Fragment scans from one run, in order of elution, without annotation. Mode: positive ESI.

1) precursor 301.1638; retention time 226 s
101.1328 8
123.1263 11
145.1531 8
169.1650 9
181.2136 9
205.1424 8
229.1906 11
241.2280 15
255.2821 19
257.2903 13
259.3033 13
265.1478 13
283.2649 100
284.2014 40

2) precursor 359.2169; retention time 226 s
197.1345 8
203.1372 8
215.1208 9
255.1667 8
271.1160 14
285.2446 9
299.0962 14
301.2274 15
313.2361 15
315.1608 8
317.1013 10
323.2201 20
341.2222 100
342.2196 45

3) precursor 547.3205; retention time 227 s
415.3216 9
417.3431 34
449.1649 14
459.3889 8
470.2637 8
471.3594 12
487.2205 28
489.3729 20
503.3656 11
511.4130 9
512.3100 18
529.2094 100
530.3241 55
538.8685 8

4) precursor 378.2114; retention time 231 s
97.0687 34
99.0267 66
101.1381 28
111.0897 33
113.1030 23
115.0930 55
123.1000 28
141.0098 31
157.0775 83
248.1236 47
318.2072 16
343.2050 28
360.2274 69
361.1617 100

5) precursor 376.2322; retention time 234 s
97.0995 12
99.0421 39
111.0930 7
113.0616 8
115.0596 7
157.0506 47
169.1581 7
171.1652 5
299.1171 7
301.1467 5
331.2565 5
341.2063 32
358.3288 22
359.1639 100

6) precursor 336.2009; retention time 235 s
99.0187 8
113.1238 9
123.1397 7
131.0883 10
164.1723 7
206.1525 7
222.1090 9
276.1177 11
278.1848 18
290.3146 10
300.3315 10
301.2666 11
318.2870 100
319.1299 41

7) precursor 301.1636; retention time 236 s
101.0611 8
158.9372 7
168.0126 8
179.9182 7
190.0788 9
240.2317 100
283.1660 16

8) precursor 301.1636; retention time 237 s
113.1088 5
153.0484 7
201.1882 10
213.0460 12
227.1346 8
240.2295 28
241.0424 25
243.1791 5
255.1322 27
259.1686 10
265.2527 10
273.2207 9
283.1320 100
284.2018 38

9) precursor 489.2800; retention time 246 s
359.2875 11
383.1124 7
391.1186 12
401.2675 18
415.2891 10
429.4516 13
431.2347 12
443.4175 11
445.2828 10
453.5397 10
454.2760 17
471.2311 100
472.2289 53
480.8723 51

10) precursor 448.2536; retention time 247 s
97.0778 14
99.0163 22
109.0567 13
113.0748 13
115.1420 23
123.0543 14
141.1599 11
157.1744 17
169.0371 25
318.1890 43
371.1993 16
413.2163 32
430.4322 40
431.2372 100

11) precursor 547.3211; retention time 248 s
361.4310 12
374.2955 12
417.2699 58
449.2008 12
459.3326 14
473.3098 14
487.3546 28
489.3946 20
503.1563 15
511.3589 12
512.3380 41
528.6838 32
529.4052 100
530.3824 70

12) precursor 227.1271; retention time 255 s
113.0593 17
121.1011 25
123.0802 100
135.0802 14
149.0961 26
163.1115 28
167.0697 17
167.1065 48
169.0857 74
181.0859 29
181.1224 36
191.1067 40
191.1788 16
209.1175 36

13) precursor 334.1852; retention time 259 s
97.0980 35
99.0556 11
101.0519 24
109.1249 24
111.0975 22
113.0610 19
149.1266 18
157.0646 20
167.1473 14
169.1159 37
171.0439 37
274.1346 20
316.1771 57
317.1341 100

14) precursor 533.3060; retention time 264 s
329.2352 10
403.2480 24
435.1918 10
445.2743 16
473.2069 25
475.2462 17
487.4158 11
497.3029 11
498.2858 24
515.2876 100
516.3238 49
522.0751 11
524.7683 50
525.4137 12

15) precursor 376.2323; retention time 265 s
97.0373 12
99.0609 38
101.1270 7
111.0602 7
113.0920 9
115.0334 9
123.1613 8
157.0124 48
169.1473 8
246.2507 6
299.1320 6
341.1464 34
358.3630 28
359.1725 100

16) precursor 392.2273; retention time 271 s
97.0827 16
99.0703 32
101.0824 11
109.1212 13
113.0415 20
115.1108 16
157.0492 29
169.1079 11
329.2845 14
332.2872 11
356.3233 14
357.2026 34
374.2628 78
375.1882 100

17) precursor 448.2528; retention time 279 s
97.0604 15
99.0485 18
109.0791 14
113.1090 18
115.0916 20
123.0432 19
157.1550 19
169.0228 29
318.2047 39
371.3002 13
413.2191 30
429.4391 13
430.3645 32
431.2128 100

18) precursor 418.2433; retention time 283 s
97.0737 8
99.0960 12
111.0337 5
113.0377 8
141.1335 5
157.1020 12
288.1790 4
341.1893 13
358.3823 7
373.1305 6
382.2966 5
383.2096 27
400.3932 33
401.2579 100

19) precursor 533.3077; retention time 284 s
345.1614 12
403.1513 36
419.2890 10
435.1749 12
445.2049 22
471.3525 15
473.2479 42
475.1869 21
497.4070 19
498.3194 18
515.2473 100
516.2776 64
521.9603 13
524.7902 65

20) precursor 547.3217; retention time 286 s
345.2033 12
359.2339 11
417.3113 39
443.2629 11
449.1946 12
459.2404 17
487.1614 32
489.4246 26
503.4026 17
511.3763 20
512.3181 36
528.7663 34
529.4789 100
530.3340 74

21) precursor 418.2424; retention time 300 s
109.0345 4
111.0709 6
113.0946 5
115.1255 4
123.1635 7
141.1552 5
157.1569 7
169.1064 7
341.1887 16
358.1603 5
367.2795 4
383.2709 20
400.3748 24
401.2474 100

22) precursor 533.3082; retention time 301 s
403.2920 23
433.2789 14
435.2402 11
445.3585 14
459.3625 12
473.2321 39
475.3464 22
489.3513 16
497.3898 15
498.4197 21
515.2869 100
516.2985 59
521.9149 13
524.8387 55

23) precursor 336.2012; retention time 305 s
97.0886 16
115.1198 14
123.1296 15
222.1021 15
236.0376 8
276.2684 16
277.1399 8
278.1695 10
290.1877 8
292.2921 8
300.2858 21
301.1396 8
318.2426 100
319.2104 41

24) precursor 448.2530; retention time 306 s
97.0945 14
99.0565 17
113.0416 15
115.0631 18
123.0492 16
141.0897 14
156.9707 16
169.0804 34
204.0648 12
318.1976 44
371.2411 16
413.0807 34
430.4635 44
431.2179 100

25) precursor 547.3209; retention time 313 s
417.3516 26
427.2933 9
449.1694 8
459.3274 14
473.3888 8
485.4451 9
487.2577 27
489.3904 12
503.4214 13
511.3158 7
512.3824 13
529.3020 100
530.3493 60
538.6365 9

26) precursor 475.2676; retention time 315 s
99.0408 5
111.0564 5
113.0684 9
123.0332 11
157.0267 8
181.1707 6
346.2170 11
399.2239 12
419.2523 5
420.3137 7
441.0516 16
457.3417 8
458.3398 21
459.2581 100

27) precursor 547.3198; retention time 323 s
269.1679 8
417.2853 36
433.4102 8
449.1728 7
459.3902 17
473.3383 7
487.2077 29
489.4324 21
501.4616 11
503.4135 9
512.3657 15
528.6881 25
529.4189 100
530.3522 74

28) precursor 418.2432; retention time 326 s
123.1241 6
275.1781 10
289.2595 6
331.2914 11
359.1519 15
361.2118 8
363.2334 15
373.3698 12
375.2892 8
383.1911 14
384.2386 7
400.4096 7
401.3130 100
402.1774 30

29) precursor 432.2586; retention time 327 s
97.1146 4
99.0740 4
111.0617 4
113.0600 5
123.0826 3
153.0906 3
157.0964 4
171.1678 4
302.2316 5
355.0625 4
381.3188 4
397.2125 11
414.1765 10
415.2455 100

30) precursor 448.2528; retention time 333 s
97.0803 12
99.0505 18
113.0267 16
115.0319 13
141.0748 17
157.0728 14
169.0421 27
187.1601 12
318.1646 33
371.0837 15
413.2107 30
429.4550 14
430.4143 41
431.2525 100

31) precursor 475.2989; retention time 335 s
99.0164 5
111.1441 5
112.9879 8
123.0642 7
157.0533 6
346.2156 10
399.2531 8
419.3069 7
420.2452 20
441.2684 20
457.4400 10
458.4579 22
459.2289 100
475.2997 83

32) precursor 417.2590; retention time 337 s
97.1073 7
99.0938 15
111.0995 6
113.0938 8
123.0674 10
153.1511 5
157.1340 12
169.0645 6
341.1875 15
358.2417 11
383.1921 23
399.3586 6
400.3999 39
401.2040 100

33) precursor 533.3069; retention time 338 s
343.2728 10
403.2241 26
435.1776 8
445.3993 11
456.2440 8
471.3673 9
473.2919 43
475.2620 18
487.3893 8
497.2809 14
498.3604 19
515.3240 100
516.3237 51
524.9926 32

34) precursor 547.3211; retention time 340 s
265.1432 9
417.3083 23
433.2760 7
459.4520 9
473.3689 7
485.3987 10
487.1882 15
489.3440 10
501.3144 9
503.0916 9
512.3647 17
529.2898 100
530.3348 62
538.4224 9

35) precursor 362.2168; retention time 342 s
97.0769 15
99.0836 13
101.1255 11
111.0780 10
113.0491 14
115.1033 5
123.0707 10
157.0344 15
215.0948 8
232.1920 5
302.1023 8
327.1550 8
344.3666 26
345.1664 100

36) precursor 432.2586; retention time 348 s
99.1011 4
109.0528 4
111.1421 4
113.0630 6
123.0076 5
127.0393 3
157.0895 4
302.2473 5
355.2053 5
381.2302 5
387.1885 3
397.1932 12
413.5063 4
415.2464 100

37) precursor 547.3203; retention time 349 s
417.1432 15
433.2227 5
459.3579 8
487.2888 12
489.2878 9
501.5382 6
503.3044 7
511.4647 6
512.3458 9
528.7201 15
529.4009 51
530.2831 42
538.1733 6
547.3235 100

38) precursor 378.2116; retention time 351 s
97.0632 38
99.0678 33
101.1230 28
111.1005 22
113.0983 27
115.0209 37
123.0192 23
157.0489 28
248.2112 37
318.2124 18
343.1447 17
360.2442 63
361.2087 46
378.2150 100

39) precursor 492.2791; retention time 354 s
111.0378 9
113.0093 11
123.1111 17
157.0322 13
248.1219 9
362.2987 35
415.2805 8
425.3447 7
432.3008 23
456.1280 8
457.3179 20
474.4046 65
475.2338 57
492.2847 100

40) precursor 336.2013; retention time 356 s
99.0978 6
100.9464 8
109.0992 5
111.0821 6
115.1262 6
123.0364 9
206.0848 7
222.1976 7
248.2239 10
278.3035 7
300.3326 9
301.1620 7
318.2352 100
319.2382 27

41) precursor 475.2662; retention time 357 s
99.0521 6
113.0355 9
123.1149 9
157.0971 9
329.1671 5
346.2160 12
399.2562 5
401.2295 5
419.3122 10
420.2509 33
441.3754 17
457.3687 13
458.3492 20
459.2355 100

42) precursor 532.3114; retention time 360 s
343.2093 8
403.2901 26
433.2419 12
445.2943 19
471.4714 10
473.3012 42
475.4495 19
489.5146 9
497.4543 11
498.4498 13
515.2988 100
516.3172 67
524.9031 36
527.3976 9

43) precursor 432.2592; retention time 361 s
97.0886 4
99.0633 6
111.1333 4
113.1515 7
127.0633 4
157.0809 4
171.1183 3
302.1961 6
355.2296 5
381.2331 5
397.2471 12
413.3992 5
414.4729 17
415.2513 100

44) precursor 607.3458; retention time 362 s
403.4005 16
419.2119 18
421.3058 19
477.3905 65
493.3238 19
519.4365 29
547.2943 62
549.3865 34
561.3732 19
563.4872 16
572.4126 29
589.3898 100
590.4429 28
598.8649 17

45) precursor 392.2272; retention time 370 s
97.0662 19
99.1104 23
111.0985 12
112.9987 26
115.1551 14
123.0299 14
126.9730 12
157.0336 25
332.2114 14
356.1984 17
357.1318 36
373.3567 24
374.3331 94
375.1544 100

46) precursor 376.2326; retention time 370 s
97.0844 10
99.0662 31
113.1491 10
115.0437 7
123.1462 7
141.1455 6
157.0518 50
169.1799 8
171.0980 5
299.1420 6
316.2743 9
341.2844 30
358.3742 32
359.1988 100

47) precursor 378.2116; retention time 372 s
95.0767 17
97.0508 30
99.0424 41
101.0591 23
111.0855 22
115.0893 35
123.0677 21
141.0926 21
157.0334 22
248.2277 35
318.3104 17
360.1683 71
361.1556 48
378.2124 100

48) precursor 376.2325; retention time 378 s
97.1206 12
99.1178 32
113.0220 12
115.0262 6
123.0834 11
157.0751 54
169.1113 7
299.1977 9
316.3196 9
340.2604 8
341.1124 33
357.3311 7
358.2812 35
359.1564 100

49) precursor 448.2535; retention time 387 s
97.0913 15
99.0846 22
109.0850 14
113.0495 20
115.0480 19
123.0345 20
141.1412 25
169.1356 29
318.2856 32
403.3544 12
413.3681 25
429.4720 22
430.4883 64
431.2677 100

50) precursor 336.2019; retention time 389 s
97.1074 6
115.1111 6
123.1278 12
222.2195 12
248.2146 14
276.2614 12
278.2556 8
290.3000 6
294.2302 9
300.1472 10
301.2655 8
308.2673 7
318.2161 100
319.1470 46

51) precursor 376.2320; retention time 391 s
99.0311 30
109.1386 7
111.1235 8
113.0741 8
115.1404 7
123.1361 8
157.0747 46
169.1964 6
171.0921 6
299.1458 10
316.2805 6
341.2025 36
358.3232 32
359.2081 100

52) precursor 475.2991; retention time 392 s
111.0183 5
113.0143 8
123.0581 8
157.1754 5
346.2417 9
399.1975 7
416.3136 5
419.2711 6
420.1820 22
425.2734 5
441.2242 13
457.4417 18
458.4405 31
459.2619 100

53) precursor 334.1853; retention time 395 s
97.0949 31
99.1260 17
101.0005 21
109.0917 19
113.0868 24
115.0894 26
149.1458 15
167.0939 17
169.0767 21
171.0869 37
215.2034 17
299.2216 16
316.2591 55
317.2283 100

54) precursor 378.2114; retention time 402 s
97.0949 53
99.1344 53
101.0510 33
111.1324 25
113.0585 33
115.0570 43
123.0762 26
141.1061 26
142.0905 25
157.1603 41
248.1593 42
359.3970 22
360.3368 100
361.2417 80

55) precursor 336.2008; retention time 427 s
97.0643 28
123.0801 37
137.0959 27
138.0930 21
164.1067 58
204.1379 44
213.2180 20
221.7538 20
222.1064 20
222.1472 41
278.1635 20
318.1631 34
318.2090 100
318.2416 54

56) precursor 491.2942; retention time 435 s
113.0980 12
123.0409 12
157.0016 13
362.1884 32
403.4460 10
404.4347 7
432.2647 26
447.3340 9
457.2748 19
473.4105 33
474.4208 100
475.3500 40
483.3409 7
483.9455 10

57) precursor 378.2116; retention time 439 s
97.0525 50
98.9995 60
113.1270 36
115.0885 44
141.1867 38
157.1361 41
231.1037 17
248.1823 38
290.3602 15
318.1003 24
342.4200 15
343.1858 27
360.3054 100
361.2655 86

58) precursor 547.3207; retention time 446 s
343.3419 5
417.2772 16
459.3278 11
471.4128 7
485.5217 9
487.2881 23
489.4283 10
501.4272 8
503.3504 7
511.4304 10
512.4373 9
528.7829 27
529.4882 100
530.3773 55

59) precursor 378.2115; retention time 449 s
99.0902 60
111.0553 34
113.0484 26
115.0781 53
123.1294 31
141.1042 29
157.0845 39
248.2771 32
318.1865 17
342.3815 15
343.2492 32
359.3665 19
360.3455 100
361.2592 76

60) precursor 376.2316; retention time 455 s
99.0320 37
109.1282 6
111.0938 7
113.1068 11
141.1438 7
157.0998 46
169.1243 7
299.2665 7
316.0208 12
317.1597 6
340.2837 8
341.1557 35
358.2748 24
359.1805 100

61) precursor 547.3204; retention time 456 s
359.2400 5
417.2324 16
447.4349 4
459.3767 15
473.3422 4
487.2422 14
489.3271 9
501.4596 5
503.3368 4
511.3895 9
512.3642 5
529.3101 100
530.3461 46
539.1633 4

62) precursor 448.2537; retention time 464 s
97.1101 20
99.0691 30
109.0508 16
115.1054 19
141.0842 49
169.0901 26
289.1632 28
290.1458 47
318.2596 28
371.2178 17
413.0965 39
429.4360 28
430.4839 84
431.2492 100

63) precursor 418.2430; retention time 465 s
123.1029 7
275.1551 8
331.2337 13
345.3002 7
359.2654 19
361.1681 12
363.2876 22
373.2891 8
375.1883 8
383.2899 10
400.4794 8
401.3342 100
402.2060 28
410.3004 7

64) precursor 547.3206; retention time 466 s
417.2982 18
459.3153 10
473.3496 8
485.4449 8
487.3769 16
489.3513 13
501.4667 7
503.3904 9
511.4102 9
512.3192 9
528.5035 20
529.4312 100
530.3410 41
538.3619 7

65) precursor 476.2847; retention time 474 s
123.0349 6
347.3183 6
363.1615 7
377.2372 11
417.1497 29
419.3154 12
431.4597 8
433.2578 7
441.3866 13
442.2883 9
458.4071 11
459.3481 100
460.2642 40
468.9708 15

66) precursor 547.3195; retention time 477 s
361.2020 5
417.3705 15
433.3343 6
447.3305 6
459.4174 9
485.3364 6
487.3008 15
489.2652 14
501.4432 7
503.2545 10
511.5615 15
512.4230 6
529.2905 100
530.3821 39

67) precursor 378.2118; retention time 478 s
97.1356 44
99.0836 62
101.1279 18
113.0159 38
115.0643 53
123.0660 21
137.0565 14
157.1444 35
248.1516 35
290.2885 14
318.3369 22
343.1442 17
360.3503 100
361.2878 82

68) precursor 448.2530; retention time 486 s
99.0405 24
109.0462 13
115.0406 15
141.0924 46
142.1873 18
157.0238 13
168.9604 28
289.1967 17
290.2519 36
318.2318 33
413.3148 31
429.3833 15
430.4131 51
431.2050 100

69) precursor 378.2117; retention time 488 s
97.0360 33
99.0163 51
101.0760 31
111.1192 21
113.1292 36
115.0626 42
123.1308 33
141.1237 19
157.0242 33
195.1763 19
248.2465 33
318.1604 20
360.2853 100
361.1964 85

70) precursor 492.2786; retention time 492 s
123.0577 9
157.1708 9
362.3371 20
403.4229 8
432.3008 19
434.4236 9
447.5305 8
456.4659 8
457.3484 18
473.4847 27
474.4409 100
475.2615 51
483.3733 8
484.0770 10

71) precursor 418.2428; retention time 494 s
123.1288 8
127.1570 8
275.1872 9
319.2162 7
331.3435 11
359.1775 18
361.2468 13
363.1746 18
373.2677 7
375.2773 10
383.1861 12
384.2219 6
401.2441 100
402.1876 31

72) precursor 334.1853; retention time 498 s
97.1028 37
99.1140 33
101.0559 48
109.1395 16
111.1159 17
115.0946 20
123.1406 22
167.1702 16
169.0977 26
171.1357 38
215.1914 17
274.2745 16
316.2646 96
317.1812 100

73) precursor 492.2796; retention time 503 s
113.0643 9
123.0386 15
131.0797 8
157.1415 12
248.2009 9
362.2861 20
415.2016 11
432.3300 17
434.2430 9
457.3164 20
473.3706 33
474.3908 100
475.2134 64
483.8898 11

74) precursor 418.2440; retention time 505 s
123.1501 5
127.1550 6
149.1445 5
275.1035 8
331.2830 6
359.1674 19
361.3454 11
363.1130 23
373.2697 12
375.3660 5
383.2267 12
400.3772 8
401.3327 100
402.2281 26

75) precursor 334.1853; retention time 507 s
97.0925 24
99.0635 14
101.0312 26
113.1117 17
115.1053 22
123.1605 18
156.9915 21
167.1249 14
169.2069 12
171.1282 24
274.1915 13
299.2565 12
316.1885 47
317.2172 100

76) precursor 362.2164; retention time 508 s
97.1351 11
99.0365 18
111.1024 8
113.0449 18
115.1423 9
123.0967 10
157.1417 13
181.1417 8
232.1326 7
302.2215 5
327.2763 7
344.3811 27
345.2391 100
362.2124 86

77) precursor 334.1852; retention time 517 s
97.0384 31
99.0903 15
101.1226 28
111.1406 15
113.1259 23
115.0207 27
149.0166 16
157.1418 19
169.2135 29
171.1357 28
215.1998 17
274.1606 14
316.3054 69
317.1625 100

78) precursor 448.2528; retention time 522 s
99.0566 22
113.0522 15
115.0567 18
123.0732 21
141.0797 30
142.1396 14
157.1392 13
169.0654 24
290.1848 29
318.2105 33
413.2309 30
429.4352 15
430.5157 62
431.2683 100

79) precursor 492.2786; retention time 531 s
111.1145 7
141.1596 7
157.1533 10
362.3075 32
415.3000 9
429.3790 8
432.2830 20
447.3579 8
456.8367 10
457.4424 12
473.4691 23
474.4375 100
475.3562 48
483.7584 27

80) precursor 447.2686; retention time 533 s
97.0690 12
99.1216 24
113.1187 15
115.1122 16
141.1224 27
157.0588 19
169.1181 37
289.2128 19
290.1492 25
318.2344 40
413.2326 37
429.4453 19
430.3602 49
431.2380 100

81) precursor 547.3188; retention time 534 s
417.2389 26
447.5133 6
459.3186 9
473.3371 5
485.4935 6
487.2989 18
489.3936 15
501.5318 7
503.3494 9
511.4156 11
512.3100 11
528.6321 22
529.4927 100
530.4001 39

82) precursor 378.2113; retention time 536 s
95.1096 20
97.0950 55
99.0251 52
113.1108 32
115.0993 64
123.0639 30
141.0709 29
155.0768 15
157.0657 39
248.1965 43
318.2263 27
359.2898 16
360.2438 78
361.2442 100

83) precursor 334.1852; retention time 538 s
97.0753 33
99.0230 21
113.0888 25
115.1443 31
149.0877 15
155.1681 13
157.0350 19
167.1405 15
169.0688 18
171.2166 29
215.1741 14
299.1750 21
316.2116 62
317.1560 100

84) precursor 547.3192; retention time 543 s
359.2484 8
417.2655 24
445.3947 9
459.3773 14
471.4540 10
485.5282 9
487.4003 35
489.2248 28
503.5146 12
511.1697 11
512.1646 15
528.4859 18
529.4063 100
530.3389 64

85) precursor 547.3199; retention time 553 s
417.4196 20
447.2694 8
459.3257 15
473.3253 8
487.2615 26
489.3011 16
503.2581 11
510.7239 9
511.4692 13
512.3915 13
528.8008 35
529.4863 100
530.3819 57
538.5896 12

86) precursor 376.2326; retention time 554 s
97.0431 11
99.0322 37
111.0678 9
113.0752 9
123.1401 8
157.0202 48
169.0960 7
171.0973 6
299.1507 8
316.1026 12
341.1467 42
357.3960 7
358.3872 33
359.1510 100

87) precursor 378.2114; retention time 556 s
97.1250 60
99.0197 93
101.1096 38
111.1525 32
113.1161 34
115.0660 58
123.1442 27
141.0547 37
157.0364 73
248.2434 60
318.0647 39
343.2310 21
360.2853 100
361.2562 92

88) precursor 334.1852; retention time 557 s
97.1187 28
101.0791 23
109.0902 18
115.0556 23
149.1416 15
157.1675 15
169.1887 26
171.1960 32
204.1802 19
215.2013 28
257.1525 16
299.1850 14
316.1581 64
317.1324 100

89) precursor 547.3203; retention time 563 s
359.3545 7
417.2901 30
443.1106 10
459.2359 16
473.2823 9
487.2628 24
489.3600 19
501.4102 9
503.3925 15
511.3924 12
512.3792 12
528.6353 34
529.4839 100
530.4046 47

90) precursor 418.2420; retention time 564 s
275.1745 13
289.2407 7
293.1862 7
331.3062 10
345.2321 8
359.1432 19
361.2909 11
363.2709 20
373.3179 13
383.3436 13
384.2862 6
401.3344 100
402.2253 33
410.7278 8

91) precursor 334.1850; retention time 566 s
95.1052 13
99.0570 23
101.0568 30
113.0876 19
115.0889 32
149.1531 21
155.1836 17
157.0380 19
169.0696 33
171.1233 28
204.0928 12
273.9813 13
316.2263 71
317.1763 100

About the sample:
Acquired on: LTQ Velos ETD
Method: LC-MS/MS lipidomics positive mode
Run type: blank
Project: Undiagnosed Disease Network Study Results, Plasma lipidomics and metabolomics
